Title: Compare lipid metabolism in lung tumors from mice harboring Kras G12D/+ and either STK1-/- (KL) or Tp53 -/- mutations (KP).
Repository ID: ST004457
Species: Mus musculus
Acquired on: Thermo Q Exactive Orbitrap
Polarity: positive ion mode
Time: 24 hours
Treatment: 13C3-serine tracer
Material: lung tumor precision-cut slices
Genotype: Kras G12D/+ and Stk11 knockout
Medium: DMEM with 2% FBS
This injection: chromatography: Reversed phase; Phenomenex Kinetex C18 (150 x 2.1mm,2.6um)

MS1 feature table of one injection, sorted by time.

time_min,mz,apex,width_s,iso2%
16.29,998.729,2.4e6,15,-
16.30,570.524,2.9e6,6,-
16.31,923.710,5.4e6,30,-
16.31,862.822,1.8e6,29,-
16.31,913.769,1.5e6,28,-
16.31,861.737,8.6e5,12,-
16.31,963.684,7.2e5,12,-
16.32,925.714,1.1e6,23,-
16.32,850.751,1.0e6,4,-
16.32,817.691,7.6e5,17,-
16.33,947.710,2.8e6,12,26
16.33,712.603,1.9e6,12,-
16.33,531.462,7.6e5,7,-
16.34,921.761,3.8e6,35,-
16.34,1051.913,8.8e5,17,-
16.34,912.866,7.6e5,31,-
16.34,956.863,3.1e6,36,-
16.34,910.787,2.6e6,27,-
16.34,874.750,1.1e6,12,-
16.34,625.519,8.7e5,21,-
16.35,881.742,1.5e6,23,-
16.36,713.606,1.0e6,13,-
16.37,910.822,7.0e6,38,25
16.37,827.713,1.3e6,8,-
16.38,847.749,5.0e6,15,-
16.38,850.697,4.9e6,14,6
16.38,865.668,2.0e6,12,19
16.38,808.730,1.6e6,16,-
16.38,959.872,1.3e6,36,-
16.38,863.825,1.2e6,23,-
16.38,547.472,1.0e6,16,-
16.38,746.665,8.0e5,7,-
16.38,970.735,6.0e5,14,-
16.39,910.860,2.6e6,33,-
16.39,589.517,1.3e6,7,-
16.40,593.587,6.1e5,7,-
16.41,838.751,1.1e6,8,-
16.41,828.717,7.5e5,5,-
16.41,611.597,8.7e5,6,-
16.41,902.746,6.6e5,10,-
16.42,909.856,4.6e6,39,-
16.42,916.708,6.3e5,7,-
16.43,911.863,1.8e6,29,-
16.43,874.728,1.4e6,12,-
16.43,1785.498,6.5e5,17,-
16.46,771.717,2.4e6,10,-
16.47,862.750,2.6e6,15,-
16.47,928.796,2.5e6,18,-
16.47,774.666,2.0e6,12,-
16.47,941.812,1.3e6,15,-
16.47,1050.928,6.2e5,15,-
16.48,881.760,7.1e5,12,-
16.48,798.718,6.7e5,8,-
16.48,835.721,6.3e5,11,-
16.48,930.805,5.8e5,3,-
16.48,523.472,1.5e6,13,-
16.48,969.732,9.2e5,12,-
16.48,660.614,8.1e5,26,-
16.48,789.637,7.2e5,10,-
16.48,911.753,6.9e5,13,-
16.48,1471.038,6.7e5,9,-
16.49,919.717,4.4e6,21,25
16.49,773.663,3.8e6,12,-
16.49,923.771,3.0e6,19,-
16.49,837.738,1.2e6,10,-
16.49,960.876,8.4e5,23,-
16.49,994.734,7.6e5,13,-
16.49,913.871,6.9e5,9,-
16.50,684.613,2.5e6,15,14
16.50,929.799,1.7e6,16,-
16.50,1784.495,6.4e5,11,-
16.51,940.809,1.8e6,15,-
16.52,978.760,2.9e6,16,-
16.53,922.768,4.8e6,18,-
16.53,597.488,6.1e5,31,-
16.54,836.735,1.7e6,10,-
16.55,986.853,6.1e5,18,-
16.55,670.635,6.5e5,8,-
16.57,635.597,9.1e5,7,-
16.57,891.786,6.5e5,10,-
16.59,973.725,5.3e6,24,-
16.59,977.757,4.2e6,16,-
16.59,546.524,2.4e6,7,-
16.59,979.763,1.1e6,13,-
16.59,990.702,1.0e6,21,-
16.59,1010.793,6.2e5,12,-
16.59,983.754,5.9e5,7,-
16.60,529.498,2.3e6,7,-
16.60,993.732,1.1e6,14,-
16.61,813.685,1.1e6,9,-
16.61,998.779,6.5e5,6,-
16.62,915.684,1.3e6,25,-
16.63,989.699,1.5e6,17,-
16.63,886.676,1.0e6,13,-
16.63,917.722,7.7e5,22,-
16.63,866.771,6.5e5,3,-
16.65,916.686,8.4e5,19,-
16.65,982.749,8.1e5,7,-
16.65,967.820,5.9e5,8,-
16.66,962.781,2.0e6,10,-
16.66,611.597,8.3e5,7,-
16.66,908.734,7.2e5,14,-
16.67,856.739,3.0e6,23,-
16.67,912.801,1.7e6,37,-
16.67,908.791,1.3e6,9,-
16.67,593.587,9.6e5,6,-
16.68,899.711,4.8e6,27,-
16.68,628.624,1.3e6,6,-
16.68,840.766,8.3e5,8,-
16.68,594.590,6.3e5,5,-
16.69,863.692,6.1e6,12,24
16.69,885.673,1.6e6,10,-
16.69,975.732,1.3e6,25,-
16.69,1000.824,1.2e6,42,-
16.69,960.749,6.0e5,13,-
16.69,784.645,1.7e6,9,25
16.69,661.613,1.4e6,18,-
16.69,964.868,8.4e5,31,-
16.70,882.725,4.0e6,12,-
16.70,930.758,3.3e6,23,23
16.70,878.746,1.5e6,13,-
16.70,844.809,9.8e5,14,-
16.70,936.839,8.6e5,28,-
16.70,843.707,7.7e5,24,-
16.70,684.705,7.0e5,7,-
16.71,981.868,1.8e6,56,-
16.71,857.742,1.7e6,23,-
16.71,840.796,1.1e6,13,-
16.71,913.805,1.1e6,29,-
16.71,638.587,9.4e5,11,-
16.71,909.796,7.8e5,9,-
16.71,697.653,7.4e5,18,-
16.71,928.760,6.5e5,17,-
16.71,931.794,6.4e5,3,-
16.72,957.861,3.0e6,46,-
16.72,901.717,1.0e6,25,-
16.73,1008.898,1.3e6,44,-
16.73,978.812,6.5e5,17,-
16.73,930.792,5.9e5,9,-
16.74,954.848,5.4e6,33,-
16.74,980.864,2.4e6,80,-
16.75,682.698,6.7e6,7,-
16.75,843.809,4.3e6,15,-
16.75,680.692,3.6e6,7,-
16.75,900.713,3.1e6,24,-
16.75,999.821,2.8e6,41,-
16.75,710.629,2.5e6,15,16
16.75,958.862,1.9e6,36,-
16.75,1012.908,6.2e5,19,-
16.75,918.814,5.9e5,6,-
16.75,1018.786,4.1e6,13,32
16.75,681.695,3.5e6,7,-
16.75,869.722,8.8e5,10,-
16.75,965.873,6.3e5,22,-
16.76,829.728,2.2e6,23,20
16.76,882.780,1.7e6,17,-
16.76,969.732,1.1e6,19,-
16.76,935.754,1.1e6,13,-
16.79,643.622,1.2e6,13,-
16.79,535.509,7.4e5,9,-
16.80,864.766,3.4e6,21,-
16.80,955.851,3.4e6,30,-
16.80,897.764,3.3e6,25,-
16.80,839.753,9.7e5,3,-
16.80,1077.930,7.9e5,21,-
16.80,812.734,6.5e5,10,-
16.81,830.760,4.4e6,20,20
16.81,647.574,3.9e6,19,12
16.81,1267.204,1.0e6,14,55
16.82,725.694,2.1e6,17,-
16.82,987.915,5.9e5,40,-
16.82,881.778,5.3e6,35,-
16.82,885.732,1.3e6,16,-
16.82,928.738,7.4e5,6,-
16.83,642.618,2.5e6,15,-
16.83,696.650,1.7e6,17,-
16.83,917.813,1.4e6,20,-
16.83,955.764,1.3e6,20,-
16.83,1011.907,8.7e5,23,-
16.83,941.723,7.5e5,9,-
16.84,939.785,1.1e6,17,-
16.84,572.540,9.3e5,7,-
16.84,970.734,9.3e5,19,-
16.84,988.796,7.0e5,20,-
16.85,924.713,2.9e6,15,-
16.85,911.754,8.1e5,13,-
16.85,656.619,7.4e5,7,-
16.85,813.735,6.0e5,7,-
16.86,1731.538,1.5e6,14,-
16.86,505.498,1.0e6,7,-
16.86,858.764,6.5e5,11,-
16.87,522.525,2.1e6,7,-
16.87,938.781,1.8e6,19,-
16.87,602.522,1.3e6,17,-
16.87,939.683,9.0e5,9,-
16.87,732.614,9.0e5,6,-
16.87,1033.895,5.9e5,20,-
16.88,895.716,4.5e6,25,-
16.88,958.749,1.5e6,8,26
16.88,888.800,8.5e5,9,-
